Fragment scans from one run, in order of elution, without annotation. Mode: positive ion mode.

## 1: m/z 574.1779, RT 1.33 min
{"mz": [232.0614, 233.0646, 366.1089, 365.1057, 203.0526, 144.9931, 210.0794, 185.0423, 204.0564, 251.0608, 250.0585, 293.0716],
 "abundance": [1000, 508, 348, 222, 93, 87, 48, 43, 41, 36, 32, 29]}

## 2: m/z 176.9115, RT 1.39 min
{"mz": [158.9453, 161.8879, 176.9115, 77.0062, 98.8979, 125.9115, 143.9218, 98.9758, 79.0218, 116.9862, 161.9322, 80.9320, 160.8801, 135.0320],
 "abundance": [1000, 934, 913, 359, 336, 225, 184, 125, 120, 116, 92, 86, 85, 79]}

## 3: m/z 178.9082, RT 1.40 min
{"mz": [79.0218, 163.8848, 178.9083, 160.9421, 100.8948, 98.9758, 77.0061, 119.0191, 127.9082, 131.0016, 176.9894, 150.9510, 116.9861, 134.9790],
 "abundance": [1000, 567, 523, 375, 190, 126, 110, 104, 86, 85, 84, 75, 73, 72]}

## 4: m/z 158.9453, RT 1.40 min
{"mz": [79.0218, 77.0062, 158.9453, 125.9114, 143.9218, 143.9394, 78.0140, 80.9319, 81.0176, 117.0032, 113.0714, 128.9871, 116.0056, 80.9496],
 "abundance": [1000, 532, 504, 430, 292, 228, 197, 167, 94, 86, 67, 60, 53, 50]}

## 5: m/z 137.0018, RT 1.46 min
{"mz": [116.0054, 86.0040, 107.0003, 76.9988, 79.0217, 120.0015, 95.0092, 108.9950, 110.9963, 97.9949, 99.9900, 107.9899, 98.9846, 91.0546],
 "abundance": [1000, 994, 902, 603, 152, 115, 102, 88, 63, 53, 43, 37, 31, 26]}

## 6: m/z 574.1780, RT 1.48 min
{"mz": [232.0615, 233.0645, 366.1090, 365.1054, 144.9932, 203.0528, 185.0422, 204.0562, 186.0454],
 "abundance": [1000, 589, 492, 321, 121, 120, 61, 41, 27]}

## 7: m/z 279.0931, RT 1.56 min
{"mz": [279.0934, 219.0570, 98.9758, 176.9894, 194.9999, 126.0374, 172.0427, 116.9862, 131.0017, 237.0289, 173.0516, 219.0180, 143.0016, 149.0121],
 "abundance": [1000, 534, 109, 100, 76, 64, 60, 55, 51, 49, 40, 40, 39, 37]}

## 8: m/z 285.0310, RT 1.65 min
{"mz": [179.0223, 161.0118, 119.0192, 225.0278, 101.0088, 197.0151, 137.0119, 243.0384, 202.0382, 207.0169, 197.0328, 137.0289, 152.9895, 255.0204],
 "abundance": [1000, 478, 206, 113, 97, 97, 54, 36, 33, 28, 23, 22, 21, 20]}

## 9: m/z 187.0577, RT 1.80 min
{"mz": [142.9504, 79.0218, 187.0578, 130.0864, 70.0658],
 "abundance": [1000, 673, 491, 65, 43]}

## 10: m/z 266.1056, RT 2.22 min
{"mz": [144.9472, 188.9371, 206.9476, 79.0218, 142.9504, 123.0443, 186.9405, 98.9846, 188.9656, 229.9634, 150.9514, 95.0497, 204.9496, 111.0443],
 "abundance": [1000, 367, 282, 259, 93, 36, 31, 31, 28, 24, 23, 23, 22, 21]}

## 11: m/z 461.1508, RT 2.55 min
{"mz": [255.0712, 273.0819, 285.0818, 185.1021, 203.1134, 229.0926, 267.0707, 211.0814, 315.0920, 131.0558, 175.0459, 297.0820, 183.0876, 149.0665],
 "abundance": [1000, 576, 528, 215, 166, 136, 130, 126, 91, 82, 75, 67, 46, 42]}

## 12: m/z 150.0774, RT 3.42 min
{"mz": [105.9634, 150.0776, 82.9476, 94.0406, 122.0602, 98.9423, 123.0667, 94.0656, 123.9737],
 "abundance": [1000, 875, 60, 37, 37, 33, 29, 25, 24]}

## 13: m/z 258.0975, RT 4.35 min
{"mz": [111.0444, 258.0959, 84.0450, 138.0551, 144.0656, 86.0607, 194.0816, 114.0552, 240.0856, 70.0659, 122.0239, 83.0498, 212.0914, 244.0263],
 "abundance": [1000, 842, 833, 686, 466, 345, 334, 324, 323, 309, 304, 288, 286, 263]}

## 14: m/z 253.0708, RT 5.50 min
{"mz": [179.0703, 151.0390, 207.0653, 253.0693, 235.0601, 165.0547, 137.0234, 225.0757, 193.0499, 111.0445, 81.0342, 139.0390, 120.0810, 127.0393],
 "abundance": [1000, 863, 640, 578, 519, 451, 419, 359, 322, 269, 222, 222, 179, 169]}

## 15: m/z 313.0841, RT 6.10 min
{"mz": [313.0860, 249.0846, 216.0301, 152.0320, 136.0369, 178.0191, 177.0176, 213.0066, 155.0157, 97.0287, 138.0526, 108.0424, 72.0813, 93.0703],
 "abundance": [1000, 932, 287, 175, 90, 81, 57, 49, 39, 30, 29, 29, 28, 28]}

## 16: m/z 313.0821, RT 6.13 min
{"mz": [249.0847, 313.0857, 216.0302, 152.0320, 136.0369, 178.0191, 213.0062, 155.0159, 177.0155, 231.0174, 169.0966, 283.0781, 165.0399, 182.9641],
 "abundance": [1000, 921, 321, 194, 105, 63, 41, 39, 38, 36, 32, 28, 23, 23]}

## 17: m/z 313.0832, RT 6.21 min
{"mz": [249.0847, 313.0856, 216.0303, 152.0319, 136.0369, 178.0195, 108.0423, 70.0656, 72.0812, 177.0161, 247.1077, 169.0974],
 "abundance": [1000, 848, 328, 186, 100, 44, 35, 34, 34, 33, 31, 29]}

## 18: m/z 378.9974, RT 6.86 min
{"mz": [226.9863, 244.9969, 157.0173, 139.0067, 201.0072, 175.0279, 182.9966, 120.9963, 155.0018, 378.9968, 208.9753, 173.0122, 335.0074, 250.0024],
 "abundance": [1000, 902, 792, 791, 404, 336, 247, 206, 67, 65, 49, 48, 48, 43]}

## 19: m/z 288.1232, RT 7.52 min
{"mz": [270.1130, 111.0444, 86.0970, 178.0863, 144.0656, 83.0497, 228.1021, 97.0288, 95.0496, 210.0917, 145.0649, 128.0707, 84.0450, 70.0658],
 "abundance": [1000, 793, 650, 463, 416, 406, 311, 288, 269, 221, 215, 214, 213, 189]}

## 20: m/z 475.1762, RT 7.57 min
{"mz": [249.0847, 188.0707, 146.0601, 205.0973, 181.0971, 475.1727, 86.0969, 118.0654, 70.0658, 163.0865, 72.0815, 144.0809, 105.0703],
 "abundance": [1000, 441, 178, 118, 78, 51, 48, 39, 31, 28, 26, 24, 20]}

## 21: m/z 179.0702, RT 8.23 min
{"mz": [179.0689, 161.0597, 105.0703, 133.0650, 151.0756, 79.0549, 95.0496, 91.0547, 134.0602, 137.0600, 151.0391, 119.0494, 123.0806, 121.0651],
 "abundance": [1000, 666, 577, 549, 368, 360, 311, 309, 261, 248, 245, 239, 221, 195]}

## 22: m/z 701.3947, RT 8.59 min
{"mz": [362.1686, 701.3942, 249.0846, 70.0658, 86.0971, 231.0749, 132.1029, 72.0814, 120.0814, 622.4555, 463.3935, 84.0446, 174.1628],
 "abundance": [1000, 638, 152, 122, 96, 44, 38, 37, 30, 27, 25, 22, 21]}

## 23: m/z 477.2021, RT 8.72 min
{"mz": [357.1711, 356.1684, 355.1652, 216.1345, 339.1607, 215.1302, 217.1387, 255.1208, 338.1579, 256.1237, 254.1176, 123.0443, 130.0653, 337.1547],
 "abundance": [1000, 548, 193, 169, 136, 121, 110, 96, 87, 59, 58, 52, 42, 39]}

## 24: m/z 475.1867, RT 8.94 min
{"mz": [365.1736, 354.1529, 183.0918, 159.0918, 184.0996, 353.1495, 225.1386, 224.1306, 111.0429, 120.0795, 86.0956, 70.0646, 223.1242, 83.0483],
 "abundance": [1000, 743, 452, 393, 323, 257, 177, 118, 86, 60, 48, 47, 47, 46]}

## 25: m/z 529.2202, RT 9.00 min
{"mz": [253.1337, 529.2257, 226.1227, 255.1493, 337.1547, 254.1413, 210.0917, 445.1969, 236.1072, 300.1470, 399.1916, 301.1546, 427.1866, 96.0813],
 "abundance": [1000, 367, 196, 138, 133, 115, 109, 98, 74, 70, 52, 45, 42, 41]}

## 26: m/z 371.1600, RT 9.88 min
{"mz": [184.0758, 185.0792, 186.0817, 271.1344, 228.1289, 226.1227, 227.1260, 270.1314, 269.1284, 289.1446, 134.0602, 84.0449, 187.0923, 116.0708],
 "abundance": [1000, 964, 712, 286, 198, 138, 128, 126, 109, 60, 57, 44, 40, 40]}

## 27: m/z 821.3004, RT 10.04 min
{"mz": [423.1521, 339.1316, 323.1365, 292.1177, 422.1404, 291.1102, 421.1368, 309.1214, 409.1381, 293.1250, 197.0450, 405.1375, 403.1248, 404.1275],
 "abundance": [1000, 370, 321, 129, 129, 127, 109, 59, 53, 41, 38, 27, 24, 23]}

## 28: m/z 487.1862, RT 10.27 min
{"mz": [366.1495, 367.1555, 365.1462, 364.1416, 348.1399, 349.1463, 353.1498, 347.1359, 182.0812, 119.0493, 91.0548, 324.1406, 351.1240, 105.0702],
 "abundance": [1000, 694, 489, 169, 99, 79, 55, 48, 38, 35, 35, 33, 29, 26]}

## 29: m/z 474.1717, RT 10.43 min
{"mz": [456.1917, 396.1707, 438.1811, 428.1971, 387.1414, 368.1772, 343.1516, 304.0430, 217.0109, 474.1740, 331.1494, 182.0810, 395.1623, 305.1277],
 "abundance": [1000, 224, 216, 166, 146, 127, 127, 109, 109, 108, 56, 41, 40, 40]}

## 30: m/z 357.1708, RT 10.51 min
{"mz": [273.1499, 272.1472, 271.1440, 158.0965, 159.0998, 185.0794, 228.1290, 256.1234, 214.1127],
 "abundance": [1000, 423, 257, 27, 26, 23, 23, 22, 20]}

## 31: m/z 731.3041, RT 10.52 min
{"mz": [293.1259, 294.1290, 377.1469, 378.1501],
 "abundance": [1000, 666, 563, 543]}

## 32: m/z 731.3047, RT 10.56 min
{"mz": [293.1259, 294.1292, 377.1472, 378.1505],
 "abundance": [1000, 644, 606, 587]}

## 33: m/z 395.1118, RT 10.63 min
{"mz": [275.0548, 264.0846, 295.1319, 310.0900, 214.0862, 263.0813, 377.1510, 282.0949, 182.0813, 294.1297, 293.1258, 207.0875, 309.0868, 363.1219],
 "abundance": [1000, 636, 283, 277, 223, 220, 181, 164, 131, 113, 110, 107, 78, 75]}

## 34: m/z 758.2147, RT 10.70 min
{"mz": [406.1452, 405.1420, 291.1098, 204.0624, 292.1138, 203.0551, 375.1319, 376.1353, 184.0756, 289.0938, 182.0812, 207.0657, 375.0597, 205.0668],
 "abundance": [1000, 789, 152, 96, 91, 83, 77, 73, 30, 29, 26, 23, 22, 22]}

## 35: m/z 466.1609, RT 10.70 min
{"mz": [295.1076, 323.1025, 277.0971, 234.0787, 262.0737, 434.1343, 249.1022, 466.1612, 219.0917, 245.0709, 217.0760, 366.1568, 374.1127, 206.0838],
 "abundance": [1000, 756, 698, 539, 512, 500, 465, 429, 251, 178, 171, 129, 117, 116]}

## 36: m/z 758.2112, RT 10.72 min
{"mz": [406.1452, 405.1420, 291.1098, 292.1131, 376.1355, 375.1306, 204.0625, 203.0551, 182.0814, 184.0761, 290.0981, 289.0948, 375.0593, 207.0652],
 "abundance": [1000, 776, 192, 154, 137, 105, 101, 86, 45, 43, 37, 32, 27, 26]}

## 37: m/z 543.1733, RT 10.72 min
{"mz": [389.1423, 388.1383, 204.0631, 182.0812, 190.0474, 205.0667, 183.0845, 191.0509, 368.1687, 140.0707, 367.1627, 98.0605, 184.0756, 148.0130],
 "abundance": [1000, 422, 297, 266, 197, 141, 113, 94, 92, 73, 58, 45, 40, 38]}

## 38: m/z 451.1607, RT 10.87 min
{"mz": [420.1386, 296.1110, 324.1058, 263.0784, 278.1002, 295.1076, 235.0826, 250.1057, 277.0972, 248.0900, 323.0990, 234.0789, 194.1177, 220.0952],
 "abundance": [1000, 894, 791, 696, 596, 448, 419, 385, 302, 301, 288, 286, 250, 249]}

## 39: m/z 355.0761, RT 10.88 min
{"mz": [271.1439, 165.0546, 217.0074, 196.1120, 257.0386, 287.0493, 355.0761, 254.1174, 158.0964, 212.1067, 243.1490, 210.1278, 184.0757, 219.9946],
 "abundance": [1000, 531, 383, 250, 224, 218, 143, 60, 48, 47, 46, 40, 40, 37]}

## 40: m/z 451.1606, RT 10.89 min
{"mz": [263.0807, 420.1387, 296.1109, 324.1058, 309.0851, 434.1390, 194.1176, 235.0836, 281.0919, 278.1002, 206.0838, 295.1076, 248.0900, 250.1057],
 "abundance": [1000, 428, 356, 336, 277, 274, 270, 215, 208, 199, 182, 161, 160, 143]}

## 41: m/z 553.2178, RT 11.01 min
{"mz": [388.1392, 204.0632, 387.1315, 182.0812, 190.0475, 361.1547, 364.1418, 366.1570, 332.1280, 140.0731, 304.0964, 184.0783, 160.0784, 316.0962],
 "abundance": [1000, 335, 313, 246, 227, 179, 123, 76, 75, 75, 71, 69, 54, 53]}

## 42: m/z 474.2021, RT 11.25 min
{"mz": [458.1980, 459.1819, 440.1870, 398.1772, 430.2036, 268.1168, 269.1198, 267.1123, 417.1348, 140.0704, 435.1515, 122.0604, 370.1828, 456.1930],
 "abundance": [1000, 365, 169, 130, 109, 100, 87, 69, 67, 62, 60, 55, 52, 45]}

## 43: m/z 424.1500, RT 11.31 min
{"mz": [324.1057, 296.1108, 278.1001, 184.0757, 365.1483, 263.0768, 407.1427, 235.0821, 226.1225, 250.1055, 295.1076, 214.0863, 393.1267, 323.1034],
 "abundance": [1000, 920, 508, 480, 461, 403, 387, 385, 349, 349, 305, 276, 235, 234]}

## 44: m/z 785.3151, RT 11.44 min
{"mz": [420.1610, 419.1578, 421.1637, 204.0629, 405.1420, 203.0552, 389.1436, 390.1501, 205.0667, 388.1350, 387.1316, 391.1541, 184.0757, 207.0651],
 "abundance": [1000, 693, 651, 561, 375, 290, 242, 222, 215, 191, 151, 143, 98, 82]}

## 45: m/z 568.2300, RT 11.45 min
{"mz": [364.1417, 519.1765, 160.0757, 182.0814, 365.1451, 346.1317, 184.0755, 363.1332, 349.1174, 226.1228, 321.0869, 253.1335, 367.1614, 140.0707],
 "abundance": [1000, 231, 155, 111, 109, 85, 76, 75, 64, 47, 46, 38, 37, 35]}

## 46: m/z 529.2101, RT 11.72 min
{"mz": [368.1684, 367.1652, 160.0757, 350.1593, 227.1260, 161.0791, 267.1207, 184.0757, 226.1225, 182.0812, 185.0792, 266.1168, 349.1549, 308.1481],
 "abundance": [1000, 321, 138, 74, 74, 71, 65, 64, 56, 49, 48, 35, 32, 31]}

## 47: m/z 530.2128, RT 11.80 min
{"mz": [368.1686, 367.1653, 160.0758, 350.1592, 227.1261, 161.0792, 226.1226, 184.0756, 182.0815, 349.1545, 267.1208, 81.0705, 185.0793, 266.1166],
 "abundance": [1000, 308, 142, 77, 77, 72, 70, 69, 61, 58, 54, 45, 40, 38]}

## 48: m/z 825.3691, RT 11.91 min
{"mz": [367.1652, 355.1649, 383.1598, 182.0813, 339.1702, 459.1917, 389.1459, 158.0965, 160.0754, 215.1309, 337.1536, 184.0751, 226.1224, 321.1597],
 "abundance": [1000, 341, 296, 283, 209, 178, 160, 154, 104, 100, 92, 73, 68, 58]}

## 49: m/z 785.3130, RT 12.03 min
{"mz": [389.1474, 419.1581, 387.1317, 204.0634, 386.1242, 203.0558, 184.0756],
 "abundance": [1000, 741, 254, 80, 33, 29, 26]}

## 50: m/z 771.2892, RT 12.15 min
{"mz": [389.1472, 405.1375, 404.1662, 390.1502, 403.1637, 391.1533, 387.1302, 377.1483, 204.0634, 182.0815],
 "abundance": [1000, 718, 187, 161, 110, 89, 57, 45, 30, 23]}

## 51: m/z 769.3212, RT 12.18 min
{"mz": [389.1472, 405.1377, 390.1503, 404.1665, 391.1527, 403.1627, 387.1302, 377.1475, 204.0637],
 "abundance": [1000, 578, 287, 272, 169, 162, 76, 38, 32]}

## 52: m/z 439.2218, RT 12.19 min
{"mz": [367.1652, 160.0757, 226.1226, 349.1545, 184.0757, 266.1174, 182.0813, 307.1436, 238.1223, 350.1389, 325.1541, 228.1379, 214.1223],
 "abundance": [1000, 183, 105, 93, 87, 74, 66, 39, 34, 30, 29, 24, 23]}

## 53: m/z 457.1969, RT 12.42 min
{"mz": [215.0896, 214.0862, 257.1364, 256.1330, 368.1685, 199.0627, 200.0662, 340.1733, 182.0810, 158.0965, 367.1651, 159.1001, 183.0845],
 "abundance": [1000, 961, 450, 255, 200, 73, 69, 58, 53, 35, 33, 26, 25]}

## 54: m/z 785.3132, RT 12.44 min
{"mz": [389.1471, 419.1584, 387.1316, 386.1237, 204.0629, 182.0814, 367.1649, 184.0750, 203.0552, 291.1111, 375.1313, 388.1388, 107.0860, 125.0966],
 "abundance": [1000, 716, 448, 137, 89, 58, 52, 37, 37, 34, 32, 28, 26, 24]}

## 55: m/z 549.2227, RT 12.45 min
{"mz": [365.1451, 364.1415, 389.1426, 182.0815, 388.1387, 490.2477, 151.0754, 347.1363, 183.0849, 140.0704, 500.1898, 518.1848, 350.1206, 367.1641],
 "abundance": [1000, 459, 288, 151, 115, 103, 75, 68, 60, 57, 44, 44, 40, 40]}

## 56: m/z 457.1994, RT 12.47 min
{"mz": [215.0895, 214.0861, 257.1363, 256.1329, 200.0661, 199.0626, 368.1686],
 "abundance": [1000, 900, 454, 249, 68, 67, 30]}

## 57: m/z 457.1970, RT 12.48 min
{"mz": [215.0895, 214.0861, 257.1363, 256.1330, 199.0626, 200.0661, 368.1682],
 "abundance": [1000, 911, 482, 245, 69, 63, 21]}

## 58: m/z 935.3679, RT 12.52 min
{"mz": [479.1787, 165.0159, 305.1259, 214.0861, 447.1526, 278.1151, 237.0761, 448.1609, 416.1339, 415.1269, 228.0628, 418.1504],
 "abundance": [1000, 434, 212, 85, 76, 61, 56, 44, 36, 34, 30, 22]}

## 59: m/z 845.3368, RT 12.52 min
{"mz": [165.0160, 480.1826, 481.1854, 390.1505, 479.1792, 389.1469, 305.1258, 391.1550, 306.1292, 166.0193, 448.1577, 182.0816, 278.1146, 449.1585],
 "abundance": [1000, 888, 664, 661, 617, 548, 331, 300, 209, 199, 183, 133, 112, 108]}

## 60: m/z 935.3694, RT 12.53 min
{"mz": [479.1788, 165.0159, 305.1259, 447.1524, 214.0864, 278.1153, 237.0759, 415.1276, 448.1617, 416.1327, 228.0635, 418.1478, 417.1440],
 "abundance": [1000, 461, 210, 80, 79, 65, 58, 41, 38, 34, 27, 27, 21]}

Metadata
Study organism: Streptomyces
MS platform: Q Exactive
Extract: methanol
Genotype: wild type
Title: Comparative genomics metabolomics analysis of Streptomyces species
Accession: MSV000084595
